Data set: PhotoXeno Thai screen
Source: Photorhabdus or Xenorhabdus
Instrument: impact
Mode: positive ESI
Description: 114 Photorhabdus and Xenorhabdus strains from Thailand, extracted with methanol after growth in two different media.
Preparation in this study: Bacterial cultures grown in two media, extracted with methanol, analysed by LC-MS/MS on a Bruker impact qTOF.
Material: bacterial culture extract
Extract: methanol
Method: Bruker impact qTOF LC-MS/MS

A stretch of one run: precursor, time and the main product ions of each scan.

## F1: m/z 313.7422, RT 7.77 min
<pre>
95.0846, 19.7
97.1006, 4.2
101.1070, 6.9
104.0521, 5.9
109.1001, 11.7
123.1162, 6.3
129.1016, 100.0
130.0854, 13.6
130.1052, 6.2
147.1126, 28.6
148.1148, 4.7
228.1700, 5.3
257.1966, 6.8
258.1815, 14.6
275.2074, 43.2
276.2108, 7.0
304.7417, 21.2
305.2428, 10.2
</pre>

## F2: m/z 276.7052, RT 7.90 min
<pre>
112.0748, 4.2
114.0904, 25.1
129.1023, 11.1
130.0865, 5.4
142.0849, 6.2
150.1293, 40.7
182.1174, 7.4
185.1649, 23.8
191.0850, 8.0
192.0934, 36.5
195.1496, 4.8
196.1313, 9.2
203.0855, 13.5
205.1023, 19.4
213.1596, 25.3
220.0881, 100.0
221.0935, 4.3
235.1112, 14.1
236.0810, 5.5
258.1811, 14.1
</pre>

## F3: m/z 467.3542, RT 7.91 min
<pre>
95.0837, 12.8
100.1111, 100.0
101.1127, 13.6
114.0908, 15.5
128.1057, 16.2
129.1010, 83.1
130.0634, 15.3
130.0857, 35.6
142.0906, 11.5
147.1120, 80.2
199.1820, 18.9
210.1489, 32.5
213.1626, 12.4
224.1631, 23.3
275.2091, 16.3
278.2486, 14.9
296.2583, 35.9
320.7537, 23.2
340.2613, 28.9
341.2653, 12.4
354.2739, 20.6
467.3558, 37.5
</pre>

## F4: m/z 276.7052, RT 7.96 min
<pre>
114.0905, 6.8
129.1011, 6.5
150.1289, 18.0
185.1649, 11.9
191.0835, 6.1
192.0936, 34.3
196.1322, 4.4
203.0851, 14.1
204.0939, 5.2
205.1014, 20.1
213.1595, 8.2
220.0879, 100.0
231.0804, 4.7
235.1108, 13.4
236.0827, 4.2
</pre>

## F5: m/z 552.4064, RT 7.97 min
<pre>
100.1111, 11.2
102.0666, 87.2
117.0906, 10.9
124.0796, 61.4
133.0851, 100.0
134.0880, 8.6
142.0859, 22.5
144.0757, 12.0
146.0930, 26.8
155.0995, 18.4
166.0899, 9.9
168.1069, 12.7
177.1122, 29.7
185.1645, 8.4
196.1334, 55.4
197.1362, 10.4
213.1603, 11.8
227.1746, 11.3
326.2435, 65.2
327.2471, 12.4
439.3287, 23.0
552.4133, 36.3
</pre>

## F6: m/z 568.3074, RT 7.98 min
<pre>
102.0666, 56.5
110.0953, 10.2
116.0697, 35.9
124.0799, 36.5
133.0852, 72.7
141.1016, 8.9
144.0780, 15.9
146.0933, 16.7
154.0866, 15.2
155.0981, 9.8
159.0919, 50.7
170.0600, 12.0
177.1113, 21.0
239.1757, 59.5
257.1295, 11.7
267.1700, 49.0
269.1501, 34.0
285.1234, 100.0
286.1265, 15.2
302.1497, 68.8
303.1530, 12.5
453.2496, 11.8
</pre>

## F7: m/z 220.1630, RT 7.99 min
<pre>
121.0278, 10.6
149.0232, 100.0
150.0259, 7.8
177.0540, 4.5
191.0863, 13.7
192.0926, 14.7
203.0838, 4.2
</pre>

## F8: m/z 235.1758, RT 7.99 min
<pre>
95.0837, 80.1
102.0440, 22.6
105.0690, 52.7
111.0439, 19.9
115.0529, 22.6
116.0587, 27.4
118.0906, 18.5
120.0805, 19.2
123.0913, 19.2
126.0409, 18.5
128.0667, 30.8
130.0858, 100.0
139.0838, 24.7
176.9827, 21.2
190.9640, 19.2
191.0837, 29.4
195.0365, 29.4
201.0654, 19.9
202.0802, 30.8
203.0832, 37.7
207.0790, 22.6
220.0870, 19.9
</pre>

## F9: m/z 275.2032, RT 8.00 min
<pre>
95.0847, 42.8
97.0735, 44.5
107.0086, 31.9
114.0896, 85.7
129.1015, 100.0
130.0820, 46.2
130.1031, 42.8
133.0398, 28.6
149.0714, 39.5
150.1292, 79.8
151.0013, 35.3
185.1628, 26.9
191.0854, 32.8
192.0955, 41.2
195.1488, 35.3
196.0923, 28.6
196.1309, 49.6
208.0894, 32.8
213.1579, 49.6
214.1610, 39.5
220.0844, 70.6
255.1778, 26.9
</pre>

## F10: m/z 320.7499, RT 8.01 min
<pre>
95.0844, 22.7
97.1005, 4.1
101.1053, 8.2
107.0845, 5.8
109.1002, 13.4
123.1165, 5.2
129.1017, 100.0
130.0861, 15.5
130.1044, 9.5
133.1005, 5.7
147.1126, 30.2
242.1855, 6.5
245.0778, 13.2
257.1976, 8.3
258.1818, 12.0
275.2071, 43.5
276.2119, 5.5
311.7492, 23.6
312.2488, 10.5
320.7546, 54.6
</pre>

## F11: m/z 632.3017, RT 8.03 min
<pre>
130.0645, 9.6
132.0650, 36.4
133.0852, 8.0
141.1017, 7.7
144.0799, 10.1
159.0919, 44.6
170.0601, 16.2
202.0862, 18.2
273.1234, 8.9
287.1754, 61.0
288.1788, 11.0
300.1706, 8.4
301.1183, 100.0
302.1215, 16.2
315.1702, 40.9
316.1738, 7.7
318.1449, 63.3
319.1481, 10.7
333.1448, 27.4
501.2495, 8.0
604.3123, 8.7
632.3068, 14.1
</pre>

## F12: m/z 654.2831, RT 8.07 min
<pre>
102.0665, 19.1
117.0902, 4.7
124.0796, 17.9
131.0697, 2.7
133.0855, 27.6
144.0767, 5.2
146.0933, 8.6
155.0976, 3.9
166.0898, 4.4
168.1068, 4.5
177.1121, 11.4
198.2207, 2.0
210.1161, 2.0
221.1390, 3.1
301.1182, 2.0
309.1575, 4.3
355.1631, 6.7
356.1655, 2.0
495.2358, 2.9
541.2407, 9.7
542.2447, 4.2
654.2887, 100.0
</pre>

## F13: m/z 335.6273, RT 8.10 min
<pre>
95.0842, 7.7
100.1112, 100.0
101.1138, 7.4
105.0695, 30.0
114.0906, 49.2
128.1082, 6.5
129.1012, 34.2
130.0641, 59.6
130.0867, 12.8
142.0856, 18.3
150.1294, 17.1
171.1496, 19.6
179.9664, 7.2
185.1642, 31.4
196.1328, 21.5
199.1436, 7.7
210.1469, 7.9
213.1586, 6.8
220.1674, 10.9
235.1812, 14.2
312.2284, 19.4
326.2435, 17.8
</pre>

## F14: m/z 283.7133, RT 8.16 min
<pre>
100.1109, 28.7
114.0906, 5.2
157.1377, 12.1
185.1648, 4.8
191.0861, 5.0
192.0933, 36.5
193.0965, 8.3
202.0778, 4.5
203.0856, 16.4
204.0914, 8.2
205.1013, 16.5
213.1604, 5.0
220.0883, 100.0
221.0923, 17.7
227.1752, 4.3
235.1127, 15.4
</pre>

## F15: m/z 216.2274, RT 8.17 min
<pre>
98.0616, 13.7
105.0690, 18.3
106.0304, 18.3
115.0540, 23.3
128.0748, 12.5
134.9542, 22.1
136.8960, 13.3
146.1005, 12.5
165.0704, 40.0
165.1041, 15.4
168.0806, 18.8
170.0677, 12.9
178.0783, 22.1
189.0722, 21.7
191.0854, 100.0
191.1107, 21.7
192.0951, 27.5
193.0996, 38.7
198.2287, 15.8
200.0621, 14.6
202.0782, 68.3
207.0328, 15.0
</pre>

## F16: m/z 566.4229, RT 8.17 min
<pre>
100.1108, 29.0
102.0665, 96.4
114.0906, 9.8
124.0801, 75.9
133.0854, 100.0
134.0887, 10.7
142.0860, 14.4
144.0765, 16.3
146.0932, 29.5
155.0993, 17.7
166.0906, 15.0
168.1066, 9.7
177.1122, 46.0
196.1331, 63.7
210.1493, 19.7
213.1581, 9.0
227.1754, 11.2
340.2591, 58.0
341.2624, 18.2
453.3431, 21.2
454.3435, 8.7
566.4255, 21.5
</pre>

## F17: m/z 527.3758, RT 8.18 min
<pre>
99.0794, 4.2
100.1105, 5.7
102.0663, 65.0
111.0715, 9.5
114.0911, 5.2
117.0905, 5.6
124.0802, 48.8
131.0700, 8.3
133.0854, 100.0
134.0890, 5.7
142.0896, 4.3
146.0929, 22.6
155.0988, 17.4
166.0904, 6.2
168.1066, 8.0
177.1123, 25.7
185.1631, 4.6
190.1209, 4.9
221.1394, 4.1
397.6925, 4.1
527.3799, 8.8
</pre>

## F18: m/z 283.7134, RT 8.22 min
<pre>
100.1112, 38.5
114.0905, 11.0
115.0541, 4.1
150.1290, 12.5
185.1647, 9.0
191.0852, 4.9
192.0936, 38.5
193.0992, 5.4
203.0852, 16.7
204.0914, 8.7
205.1016, 18.1
210.1494, 4.9
213.1584, 7.4
220.0884, 100.0
221.0916, 18.4
235.1122, 15.8
248.1069, 10.4
</pre>

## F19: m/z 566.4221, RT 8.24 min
<pre>
100.1106, 9.3
102.0667, 97.9
111.0720, 9.4
117.0903, 10.8
124.0798, 72.2
133.0854, 100.0
134.0884, 8.7
142.0869, 9.0
144.0765, 14.5
146.0928, 30.7
155.0983, 17.2
168.1068, 16.5
177.1124, 34.4
196.1326, 22.1
210.1489, 67.6
211.1517, 9.0
213.1594, 14.2
326.2442, 73.2
327.2491, 15.0
340.2597, 15.3
453.3445, 19.1
566.4281, 25.3
</pre>

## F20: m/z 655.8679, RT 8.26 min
<pre>
99.0791, 14.2
102.0663, 50.1
117.0902, 21.2
124.0799, 53.1
133.0852, 100.0
144.0765, 21.9
146.0930, 39.3
155.0983, 20.0
166.0906, 15.5
168.1068, 16.1
177.1121, 55.0
188.1033, 11.8
190.1204, 8.9
199.1250, 11.3
210.1158, 9.2
221.1393, 21.4
243.1511, 7.9
265.1646, 9.1
300.1914, 13.2
328.1862, 35.7
329.1855, 8.8
441.2704, 21.4
</pre>

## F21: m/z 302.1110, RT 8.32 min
<pre>
95.0471, 19.6
95.0843, 92.6
105.0698, 45.9
107.0834, 24.3
109.0984, 30.4
110.1031, 20.9
112.9864, 19.6
115.0531, 79.7
116.0690, 21.6
128.9497, 20.3
129.1007, 69.6
130.0651, 26.3
133.0573, 25.0
134.9532, 100.0
136.0230, 20.9
169.0643, 21.6
174.9534, 33.8
176.1222, 25.7
201.0910, 20.3
223.9387, 24.3
224.2386, 21.6
288.6935, 26.3
</pre>

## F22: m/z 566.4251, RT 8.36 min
<pre>
99.0792, 5.5
102.0665, 79.1
111.0716, 5.3
113.0593, 4.4
115.0743, 4.5
117.0903, 11.8
124.0799, 72.4
131.0694, 6.8
133.0853, 100.0
134.0884, 6.6
144.0762, 25.5
146.0931, 36.0
155.0987, 14.0
166.0900, 15.2
168.1065, 9.1
177.1124, 37.3
178.1127, 4.8
188.1033, 7.8
190.1201, 6.7
210.1166, 6.3
221.1380, 9.3
</pre>

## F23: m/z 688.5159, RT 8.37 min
<pre>
100.1110, 6.9
102.0663, 8.4
124.0799, 8.3
133.0856, 14.5
142.0860, 4.5
146.0931, 4.6
177.1120, 6.5
185.1646, 9.8
196.1329, 9.0
210.1484, 13.0
213.1598, 20.0
326.2436, 100.0
327.2466, 19.4
340.2597, 11.7
439.3279, 27.3
440.3298, 8.6
453.3426, 13.6
566.4268, 10.6
</pre>

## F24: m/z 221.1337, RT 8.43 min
<pre>
99.0360, 15.1
102.9287, 31.8
105.0683, 41.4
119.0812, 15.7
121.0630, 23.7
123.0265, 16.2
132.9392, 15.1
134.0193, 18.7
134.9557, 20.2
142.0718, 15.1
143.1183, 17.2
144.0431, 15.7
149.0208, 34.8
152.9676, 14.6
157.0403, 19.2
165.0702, 18.2
172.1039, 15.1
176.9371, 17.7
189.0713, 18.2
190.0776, 46.0
191.0855, 100.0
192.0931, 68.2
</pre>

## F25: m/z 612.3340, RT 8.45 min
<pre>
99.0788, 5.7
100.1112, 8.4
102.0664, 84.0
111.0717, 5.4
113.0583, 5.5
115.0749, 5.3
117.0907, 10.8
124.0798, 71.5
131.0703, 9.1
133.0853, 100.0
134.0884, 6.2
144.0764, 16.4
146.0928, 37.7
155.0983, 21.7
166.0902, 11.0
168.1071, 14.2
177.1124, 40.0
188.1029, 9.8
199.1255, 4.9
210.1163, 5.6
221.1385, 11.9
232.1289, 6.2
</pre>

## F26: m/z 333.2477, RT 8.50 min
<pre>
114.0906, 25.7
142.0853, 32.3
150.1293, 28.3
164.1266, 10.2
185.1645, 18.6
196.1335, 23.9
213.1597, 26.0
214.1602, 4.7
220.1673, 100.0
227.1745, 4.2
255.1704, 5.4
276.7099, 41.4
277.2110, 15.4
326.2444, 75.1
327.2469, 17.4
</pre>

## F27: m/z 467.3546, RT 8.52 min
<pre>
129.1014, 26.9
130.0856, 66.5
147.1122, 100.0
246.1809, 9.7
280.2636, 6.6
298.2742, 35.0
326.2680, 7.0
</pre>

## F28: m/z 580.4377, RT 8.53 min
<pre>
99.0799, 5.4
102.0665, 77.5
113.0591, 5.9
115.0747, 5.2
117.0904, 14.6
124.0799, 60.6
131.0697, 5.2
133.0854, 100.0
134.0887, 5.0
144.0763, 14.2
146.0931, 28.2
155.0986, 11.4
166.0903, 14.1
168.1072, 11.9
177.1122, 31.4
190.1205, 4.4
199.1247, 6.0
210.1153, 4.9
210.1492, 8.7
221.1378, 7.1
224.1646, 5.9
326.2433, 5.3
</pre>

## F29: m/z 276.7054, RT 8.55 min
<pre>
105.0320, 4.7
115.0549, 4.6
129.1013, 5.1
191.0866, 5.7
192.0931, 32.0
193.1000, 4.1
203.0853, 18.8
205.1001, 20.0
220.0886, 100.0
221.0907, 5.0
235.1121, 21.3
263.1075, 4.9
</pre>

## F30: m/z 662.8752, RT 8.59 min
<pre>
99.0794, 10.4
102.0663, 51.3
117.0904, 16.3
124.0799, 59.9
131.0703, 5.8
133.0854, 100.0
144.0765, 14.3
146.0932, 43.5
155.0984, 26.8
157.1221, 9.3
166.0901, 15.1
168.1069, 18.6
175.0958, 5.8
177.1125, 50.5
188.1029, 10.3
190.1196, 10.3
199.1252, 14.7
210.1169, 8.2
221.1382, 19.4
243.1525, 9.3
265.1642, 6.8
455.2849, 6.7
</pre>
